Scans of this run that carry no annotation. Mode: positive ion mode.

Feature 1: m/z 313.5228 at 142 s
109.1378 100%
257.1616 84%
123.1588 55%
295.1647 53%
293.9432 49%
221.1198 45%
165.0304 44%
239.1827 41%
254.1086 39%
135.0999 38%
112.1376 37%
259.2407 34%
245.7406 33%
219.1783 31%
111.1075 31%
311.7920 31%
278.0476 28%
237.1752 27%
136.0621 27%
294.1221 26%
173.0879 25%
138.9138 23%

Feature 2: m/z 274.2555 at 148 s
242.0354 100%
256.0161 16%
256.9921 10%
243.0747 9%
227.8880 8%
215.0839 4%
158.0219 3%
254.2293 3%
255.1384 3%
209.0844 2%
229.7729 2%
179.0223 2%
213.9005 2%
258.0004 2%

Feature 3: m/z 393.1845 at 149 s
268.0990 100%
375.1631 30%
269.1162 23%
267.0947 21%
148.9502 20%
268.3005 17%
251.1184 16%
374.2633 16%
134.0638 15%
225.1373 14%
374.9269 13%
291.1917 12%
375.9127 12%
229.0738 12%
355.7309 11%
249.1539 10%
166.9691 10%
323.2052 10%
333.2442 9%
149.9279 9%
211.1912 9%
389.9925 8%

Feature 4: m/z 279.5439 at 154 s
261.1017 100%
149.0414 91%
220.0006 83%
179.1078 68%
219.0141 65%
205.0023 56%
109.1328 53%
159.1174 53%
208.0431 38%
201.9634 37%
189.2332 36%
176.8969 35%
163.0547 34%
180.0562 33%
152.8973 33%
147.0106 31%
181.0520 30%
121.0445 29%
237.0911 29%
264.1397 28%
243.0786 26%
191.8907 25%

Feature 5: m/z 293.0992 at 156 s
275.0435 100%
273.0152 36%
263.0829 27%
231.0007 22%
123.1264 18%
257.0192 14%
258.9915 11%
257.9806 10%
264.1071 10%
242.9754 9%
245.0347 9%
265.0551 6%
251.0497 6%
195.0026 6%
273.9892 6%
192.9389 5%
276.0723 5%
234.0218 5%
290.8990 5%
244.0480 5%
247.9460 5%
151.1670 5%

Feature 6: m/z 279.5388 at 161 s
261.1404 100%
243.1909 91%
204.9509 73%
177.0557 68%
135.0761 67%
137.0255 67%
218.9780 62%
180.0523 60%
145.0168 50%
239.7474 42%
204.1272 40%
220.0612 38%
148.9624 37%
152.9819 35%
258.9727 30%
260.0765 29%
232.0842 26%
238.2107 26%
250.0764 25%
173.1695 25%
189.1961 24%
136.1135 24%

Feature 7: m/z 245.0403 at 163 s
120.0614 100%
217.0985 96%
227.9893 45%
198.9803 42%
227.0582 29%
203.1987 26%
225.9608 24%
215.0261 23%
172.0075 21%
183.0433 20%
199.8565 17%
226.1398 16%
191.0220 15%
225.0684 13%
167.0839 13%
189.0219 12%
223.0545 12%
201.0401 12%
175.1440 11%
200.8431 10%
186.0842 9%
165.1157 9%

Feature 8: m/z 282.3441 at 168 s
265.2123 100%
262.9971 94%
247.1689 84%
163.0927 21%
264.0623 19%
249.0119 19%
248.1481 19%
135.0926 17%
263.2418 16%
205.0408 16%
177.1910 13%
245.2163 13%
153.1064 12%
149.0570 11%
109.0787 11%
111.0799 9%
181.1066 8%
221.0620 7%
210.1312 7%
179.9597 6%
212.1234 6%
203.0771 5%

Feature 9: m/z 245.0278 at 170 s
120.0983 100%
217.1644 92%
225.9902 69%
215.0506 56%
226.8885 33%
199.0305 24%
227.1580 22%
225.0483 22%
214.0843 19%
218.0537 16%
226.0711 13%
229.9590 11%
210.9915 10%
200.0747 9%
184.0222 9%
159.0843 9%
173.0529 8%
207.0595 8%
183.0215 7%
161.0839 7%
157.0846 7%
121.0845 6%

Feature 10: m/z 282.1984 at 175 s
263.0007 100%
247.2408 38%
265.2125 34%
205.0302 21%
208.0380 21%
149.0430 13%
263.1755 12%
264.0499 12%
248.9731 9%
220.0290 8%
248.2097 8%
202.0198 7%
163.0640 7%
245.1733 7%
186.9974 7%
250.0339 6%
121.0603 6%
191.0719 6%
135.0806 5%
177.9944 5%
159.0106 5%
165.1214 5%

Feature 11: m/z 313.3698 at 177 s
294.9734 100%
292.8967 88%
294.2876 85%
257.2046 80%
296.2020 73%
240.0882 67%
151.9909 64%
253.9535 60%
123.1195 59%
127.0695 59%
280.8889 57%
296.8792 53%
121.0994 52%
243.1468 51%
124.9504 47%
251.9035 45%
281.8095 43%
295.9660 41%
191.1158 39%
121.9591 33%
113.0532 32%
232.9909 32%

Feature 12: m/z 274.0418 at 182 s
242.0322 100%
256.0648 13%
254.2590 13%
257.0842 10%
243.0287 9%
216.0030 6%
255.1908 6%
227.9023 6%
255.0238 6%
204.9831 6%
263.0842 6%
231.0360 6%
163.0056 5%
184.9281 5%
142.8656 5%
245.0125 4%
244.2411 4%
213.0012 4%
200.9931 4%
228.8257 3%
230.0214 3%
130.0247 3%

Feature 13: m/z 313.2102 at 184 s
293.0885 100%
176.9541 59%
295.1650 37%
257.2515 27%
294.0500 27%
109.0449 25%
279.0626 23%
123.1113 18%
237.2800 18%
219.2683 17%
214.9198 15%
295.9814 15%
283.9764 15%
145.0298 14%
188.0851 14%
239.1232 13%
192.1781 13%
265.9543 13%
193.9012 12%
221.0843 12%
228.9756 12%
227.1469 11%

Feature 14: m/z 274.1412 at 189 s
241.9811 100%
256.0745 33%
255.0424 15%
243.0626 11%
245.1630 11%
227.9418 11%
254.0391 10%
199.8030 8%
214.9908 7%
257.0739 7%
193.9909 7%
204.8028 7%
261.0772 6%
229.0095 6%
257.8970 6%
183.9592 6%
225.8970 6%
229.9901 5%
212.8650 5%
246.0219 5%
229.7968 5%
231.0530 5%

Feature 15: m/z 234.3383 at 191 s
215.9782 100%
189.8800 11%
215.1046 10%
219.0466 9%
206.0550 6%
135.9280 6%
162.0532 5%
203.9324 5%
163.0531 5%
203.1500 4%
134.9591 4%
211.9279 4%
185.0217 3%
109.0845 3%
155.0531 3%
145.0215 3%
216.9585 2%
229.1228 2%
222.9283 2%
169.9594 2%
213.7718 2%
177.1158 2%

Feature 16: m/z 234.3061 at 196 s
216.0001 100%
218.9906 19%
187.0561 18%
153.0217 18%
214.9642 13%
123.0528 12%
188.0418 11%
215.1957 9%
189.9772 9%
203.8359 8%
213.8995 8%
219.8799 7%
191.9235 7%
176.9593 7%
201.9281 6%
164.0843 6%
205.0528 5%
145.9595 5%
175.8967 4%
190.9906 4%
171.1149 4%
159.0524 3%

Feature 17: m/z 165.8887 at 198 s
148.9279 100%
134.0165 24%

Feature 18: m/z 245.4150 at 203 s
217.0803 100%
199.0885 88%
120.0497 76%
226.0020 46%
228.8488 35%
216.0317 33%
200.1281 27%
166.8657 21%
209.0845 21%
110.9280 19%
228.0085 17%
203.2094 14%
119.8376 14%
235.9593 14%
133.1147 13%
242.9377 12%
128.1469 12%
113.1071 12%
169.1159 12%
233.9279 11%
162.2094 8%
188.2089 8%

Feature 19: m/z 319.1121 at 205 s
301.0473 100%
299.1732 66%
283.1124 57%
230.9801 44%
302.1654 44%
257.0771 27%
265.0859 27%
316.7763 23%
300.2359 21%
299.9641 20%
284.0384 19%
219.0034 16%
267.0656 16%
301.1797 16%
142.9906 13%
187.1281 13%
217.0803 13%
257.9479 12%
218.0532 11%
255.0100 11%
249.1985 10%
272.1169 10%

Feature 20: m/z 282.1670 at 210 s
205.0363 100%
179.0696 87%
265.2246 78%
247.1955 70%
202.1067 50%
186.9973 48%
263.1352 43%
159.0531 41%
249.0323 39%
149.1093 32%
178.0396 27%
180.0325 25%
177.0362 24%
135.0732 24%
137.0285 23%
190.9612 23%
161.0805 23%
247.9953 21%
208.0870 20%
248.1888 19%
262.0131 18%
220.0748 17%

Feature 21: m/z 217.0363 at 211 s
188.9271 100%
189.1087 33%
161.1287 20%
175.0527 19%
171.2124 17%
199.0261 16%
101.0750 15%
138.9276 13%
170.9281 9%
198.0527 7%
143.1135 6%

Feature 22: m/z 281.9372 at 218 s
247.1862 100%
265.1451 62%
205.0361 61%
249.0440 49%
263.1782 47%
179.0259 44%
177.0395 40%
220.0516 39%
207.9897 38%
187.0086 38%
264.0850 34%
163.0405 33%
202.0266 33%
151.1224 30%
261.9796 28%
192.0754 24%
186.0535 24%
191.0647 23%
161.0038 22%
245.1237 20%
149.0965 18%
165.1730 16%

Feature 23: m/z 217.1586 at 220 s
197.1156 100%
147.0168 82%
141.0734 62%
161.0159 60%
170.9372 46%
131.8655 45%
116.0160 37%
161.1880 34%
174.9594 34%
197.8968 33%
175.1858 31%
212.8041 28%
115.1114 26%
188.9849 23%
107.1466 22%
156.9906 20%
186.9273 18%

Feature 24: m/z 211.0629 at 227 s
183.0562 100%
181.0956 69%
192.0919 33%
153.1203 27%
136.0350 25%
123.9907 19%
149.9352 17%
193.1914 16%
178.1963 15%
151.1404 13%
125.1467 13%
149.0173 12%
194.0220 9%
182.0827 8%
194.9587 7%
176.0219 7%
208.1360 6%
138.1779 6%

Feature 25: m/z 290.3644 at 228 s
273.0399 100%
257.9836 96%
240.9935 44%
271.0872 38%
272.0384 29%
255.0331 21%
214.9902 19%
274.1477 19%
229.1681 15%
242.0774 14%
261.0704 12%
258.8985 12%
230.9282 12%
192.9365 11%
187.9279 11%
257.0282 10%
256.1229 9%
271.2402 8%
134.0693 8%
172.0625 7%
161.0847 7%
259.2285 7%

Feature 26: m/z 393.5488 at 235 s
268.1651 100%
374.1001 58%
299.9895 40%
374.9113 35%
376.0650 33%
134.1041 33%
335.1309 30%
377.0738 27%
349.0703 26%
375.1653 25%
267.1224 24%
308.1048 22%
269.0400 21%
323.1607 19%
270.2788 16%
360.8316 16%
275.9772 15%
332.9912 15%
360.2136 13%
316.0543 13%
358.9605 13%
377.3044 13%

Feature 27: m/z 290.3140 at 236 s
271.0064 100%
272.0877 60%
272.9960 50%
273.2585 35%
261.0406 35%
243.9767 28%
258.2049 23%
269.1780 22%
244.8900 22%
221.0211 21%
242.9831 18%
194.0584 17%
176.9904 17%
199.0216 17%
227.1643 17%
257.9854 17%
225.9522 16%
194.9852 15%
254.1802 15%
123.0276 14%
270.0256 14%
122.0841 13%

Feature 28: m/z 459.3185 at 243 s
314.0433 100%
240.0268 40%
332.0676 17%
441.1304 12%
315.0965 12%
296.0107 9%
442.1212 6%
253.9908 5%
209.9835 5%
241.0662 4%
398.1154 3%
167.9899 3%
423.1178 2%
338.1539 2%
339.1174 2%

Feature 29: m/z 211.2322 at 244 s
183.1194 100%
131.0442 60%
181.0640 57%
191.0569 51%
138.0562 49%
193.9279 43%
101.0948 38%
109.0840 24%
137.1151 20%
192.0335 19%
173.0835 19%
193.0798 18%
119.1465 17%
205.8355 17%
134.0216 17%
155.0561 13%
163.0218 12%
160.9591 9%
167.1781 9%
135.9903 9%
179.9591 8%

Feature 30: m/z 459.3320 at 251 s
314.0525 100%
296.0728 20%
441.0768 19%
209.9946 15%
315.0947 14%
442.1922 13%
440.0854 12%
240.0470 11%
443.0792 10%
270.0755 9%
422.9698 8%
332.0734 8%
297.0634 6%
407.0562 5%
324.0120 5%
441.8236 5%
168.0797 5%
434.9606 5%
349.0414 4%
409.8978 4%
354.0933 4%
416.9917 4%

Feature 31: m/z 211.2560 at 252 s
191.0586 100%
167.0163 57%
192.0562 22%
163.0093 20%
183.1057 20%
149.9859 15%
165.0334 14%
181.1557 13%
173.1449 13%
155.1465 12%
145.0708 12%
171.1156 10%
151.0844 9%
138.1770 9%
149.1037 8%
124.0844 6%
192.9032 6%
129.1118 6%
123.1468 5%
153.1147 5%
194.0715 4%

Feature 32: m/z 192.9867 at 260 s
173.1117 100%
163.0533 35%
163.8961 9%
149.9534 9%

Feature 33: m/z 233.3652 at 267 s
215.0710 100%
191.0094 73%
147.0218 49%
163.9905 40%
191.1991 32%
204.9902 31%
187.9593 30%
203.0790 21%
222.9905 20%
173.0989 19%
151.0843 19%
213.0998 18%
187.0723 17%
213.7861 16%
134.9140 15%
230.0199 14%
219.0484 10%
157.0155 10%
111.1292 9%
108.9960 9%
214.0290 9%
185.0977 8%

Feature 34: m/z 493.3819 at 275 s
358.0846 100%
475.1860 90%
404.0564 20%
231.0513 17%
476.1525 16%
359.0866 14%
258.9885 12%
432.1279 7%
153.0359 7%
474.0690 6%
405.0736 6%
348.0656 6%
344.1650 6%
376.0526 6%
476.9500 5%
360.1228 5%
316.1528 4%
315.9343 3%
458.0615 3%
460.9257 3%
390.0530 3%
403.0698 3%

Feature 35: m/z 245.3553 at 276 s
120.0583 100%
217.0465 79%
200.0626 12%
226.1027 12%
172.0800 11%
183.0511 11%
218.0548 10%
227.0869 8%
229.0479 7%
197.1476 6%
228.0521 6%
130.9846 6%
173.1065 6%
199.1605 5%
133.1473 5%
201.1088 5%
225.0604 4%
234.9594 4%
215.0591 4%
126.0845 4%
154.0312 4%
189.0701 3%

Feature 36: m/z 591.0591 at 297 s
574.2078 100%
572.1847 77%
573.1389 72%
531.8787 32%
528.9938 29%
556.1223 29%
312.9959 29%
571.0930 28%
553.9102 25%
575.0736 23%
555.0095 23%
344.1778 22%
344.9724 19%
531.0444 19%
457.1512 19%
558.0049 17%
530.1708 16%
301.0364 16%
329.1152 14%
521.6796 14%
298.9832 14%
488.1781 13%

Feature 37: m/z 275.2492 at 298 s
243.0101 100%
256.9999 48%
246.9906 17%
244.0443 11%
242.0087 7%
258.0572 6%
229.1337 3%
230.1241 3%
231.0753 3%
255.2307 3%
245.1430 2%

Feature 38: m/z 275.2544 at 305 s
242.9845 100%
257.0271 28%
243.9839 15%
258.0901 4%
256.0458 4%
246.9110 3%
137.1056 2%
248.0289 2%

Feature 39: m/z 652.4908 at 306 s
635.1788 100%
633.0043 46%
615.9811 38%
634.0173 32%
636.2395 27%
633.2325 26%
615.1027 22%
616.9970 21%
619.1939 16%
634.2859 14%
395.9659 14%
621.2033 13%
621.0134 11%
635.4359 11%
589.0270 10%
621.9184 10%
565.9327 10%
517.0146 9%
622.7689 9%
587.9951 9%
472.0532 9%
520.0293 8%

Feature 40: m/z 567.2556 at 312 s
507.1234 100%
291.0471 34%
489.1195 33%
508.1057 31%
549.0619 24%
259.0328 15%
490.1060 14%
547.9364 6%
549.9896 5%
277.0773 5%
273.0732 5%
260.0396 4%
531.1511 4%
475.0539 3%
503.1306 3%
292.0318 3%
509.0940 3%
476.1650 3%

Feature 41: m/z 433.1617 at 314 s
223.0789 100%
415.1894 86%
195.1595 65%
416.0930 59%
414.0756 40%
251.0483 38%
413.1646 32%
400.0795 28%
402.1604 19%
371.0014 18%
372.0127 17%
397.1617 16%
318.0960 16%
274.9795 14%
317.0067 13%
386.1285 13%
224.1201 13%
398.9888 11%
251.2985 11%
394.0741 11%
370.0504 11%
387.0164 11%

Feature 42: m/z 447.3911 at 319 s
237.1090 100%
265.0659 29%
209.1118 28%
429.1227 13%
238.1332 13%
210.0856 7%
266.0609 6%
181.1240 5%
411.1589 5%
430.1705 4%

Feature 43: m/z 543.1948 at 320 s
398.1126 100%
399.0984 17%
338.0606 11%
275.0184 9%
253.0042 7%
483.1394 6%
339.0390 4%
400.0707 3%
484.1751 3%
525.1295 2%

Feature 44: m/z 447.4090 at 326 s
237.1109 100%
209.1237 28%
429.1385 19%
265.0729 15%
238.1400 12%
411.1762 7%
386.2036 6%
210.1118 5%
430.0777 5%
428.0952 4%
181.0843 3%
431.0657 3%
363.9004 3%
402.0838 2%
401.1674 2%
439.1668 2%
416.9965 2%
411.9849 2%

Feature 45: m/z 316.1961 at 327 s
284.0195 100%
298.0692 39%
285.0605 13%
299.0388 8%
287.0450 2%
256.0458 2%

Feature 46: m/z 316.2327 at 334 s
284.0016 100%
298.0461 48%
299.0779 13%
297.0123 13%
285.0041 12%
287.0919 10%
296.2857 7%
257.0447 5%
283.0767 5%
271.0849 5%
256.1080 5%
270.0599 4%
176.1014 4%
289.0063 3%
177.0997 3%
245.1056 3%
288.0319 3%
237.0999 3%
279.9478 3%
297.1855 3%
272.9799 3%
272.0625 3%

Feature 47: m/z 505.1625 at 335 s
295.1366 100%
323.0909 65%
267.1444 48%
487.1555 41%
296.1048 25%
469.1318 14%
358.0763 13%
378.0299 13%
324.0992 12%
486.1084 12%
352.0663 12%
470.1476 10%
488.0843 8%
475.0953 7%
443.1349 6%
243.0119 6%
380.0495 5%
476.1628 5%
268.1765 4%
325.0887 4%
489.0903 4%
359.1003 3%

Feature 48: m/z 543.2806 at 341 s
398.0922 100%
399.1015 18%
252.9860 12%
338.0919 9%
483.1272 5%

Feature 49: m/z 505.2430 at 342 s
295.1158 100%
323.0920 37%
267.1472 24%
487.1125 18%
296.0848 17%
488.1144 17%
359.1233 16%
377.9883 13%
358.1349 11%
469.1527 11%
489.0511 10%
379.9822 9%
317.9581 9%
461.2590 9%
444.0738 8%
323.9758 7%
342.1032 7%
486.1709 6%
483.0828 6%
485.8976 6%
443.2433 5%
379.1067 5%

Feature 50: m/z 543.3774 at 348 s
398.1039 100%
526.1057 23%
524.1354 18%
525.0564 17%
399.1048 15%
338.0495 14%
526.9978 13%
253.0824 11%
523.8243 9%
508.1959 8%
483.1483 8%
484.1174 7%
506.0107 7%
503.0243 6%
275.0385 6%
479.0193 6%
509.1021 5%
482.9370 5%
527.2798 5%
507.0728 5%
480.2116 5%
381.2066 4%

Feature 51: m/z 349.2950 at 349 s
303.0084 100%
331.0412 88%
320.9825 41%
304.9512 30%
304.0122 20%
332.0024 19%
288.9568 14%
330.0996 12%
329.0920 10%
306.0298 7%
319.0075 7%
275.0016 6%
313.0479 5%
320.0222 5%
279.0455 5%
316.0091 4%
321.9877 4%
289.1417 4%
332.9295 4%
290.0681 4%
317.8417 3%
179.1162 3%

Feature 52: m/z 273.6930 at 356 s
245.0158 100%
231.0130 30%
246.0370 11%
232.0607 7%
226.9978 5%
254.9899 5%
217.0552 4%

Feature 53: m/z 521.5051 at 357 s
503.1234 100%
504.0919 25%
358.0716 12%
359.0907 4%
443.1721 4%
502.5785 2%
504.9987 2%
502.2309 2%

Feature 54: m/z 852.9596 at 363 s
706.4540 100%
707.3900 47%
398.3311 30%
708.3824 13%
399.3161 8%
560.4016 4%
380.3508 3%
850.5608 2%

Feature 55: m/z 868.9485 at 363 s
706.4277 100%
722.4141 80%
398.3194 54%
723.4222 43%
707.3771 37%
399.2979 23%
724.3984 10%
560.2856 6%
708.3063 5%
380.4397 4%
366.2027 4%
380.2132 3%
708.4729 3%
561.4384 2%
780.4282 2%

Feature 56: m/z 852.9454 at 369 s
706.4440 100%
707.3851 50%
398.3401 30%
708.4174 10%
399.3786 7%
380.3211 4%
560.3702 3%

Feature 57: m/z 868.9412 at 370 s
722.4190 100%
706.4431 90%
723.3976 45%
707.4296 44%
398.3094 26%
724.3881 13%
708.4052 8%
399.3055 7%
560.3580 7%
380.3345 6%
381.2713 2%

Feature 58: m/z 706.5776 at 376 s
560.3328 100%
398.3063 64%
561.3440 47%
687.1367 29%
689.1759 19%
688.1401 18%
399.3180 14%
686.1622 10%
423.0740 9%
670.1798 9%
380.3480 9%
671.0355 7%
686.4755 7%
704.4090 6%
642.2244 6%
690.1343 6%
661.0646 5%
668.8807 5%
432.1358 5%
375.1794 5%
608.3176 5%
645.0032 5%

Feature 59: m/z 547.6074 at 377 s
420.0090 100%
422.0069 38%
359.9912 22%
421.0292 21%
460.0052 11%
232.9605 9%
361.9916 9%
292.9521 8%
531.0989 7%
295.0739 6%
234.9266 5%
360.9669 5%
529.0331 4%
462.0567 3%
461.0270 3%
299.9349 3%
487.0519 3%
293.9787 2%
530.0875 2%

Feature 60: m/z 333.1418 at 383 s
288.9824 100%
305.0109 96%
306.0178 21%
289.9769 20%
315.0570 13%
291.0120 9%
263.0026 8%
302.9896 7%
304.0145 7%
306.9753 5%
287.0709 5%
292.0764 3%

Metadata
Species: Fungi
Instrument: amaZon X
Study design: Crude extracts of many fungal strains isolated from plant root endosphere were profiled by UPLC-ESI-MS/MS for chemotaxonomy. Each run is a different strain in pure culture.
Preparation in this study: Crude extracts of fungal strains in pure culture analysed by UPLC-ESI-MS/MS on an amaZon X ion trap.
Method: UPLC-ESI-MS/MS, amaZon X
Material: crude extract of pure fungal culture
Setting: root endosphere isolate
Study: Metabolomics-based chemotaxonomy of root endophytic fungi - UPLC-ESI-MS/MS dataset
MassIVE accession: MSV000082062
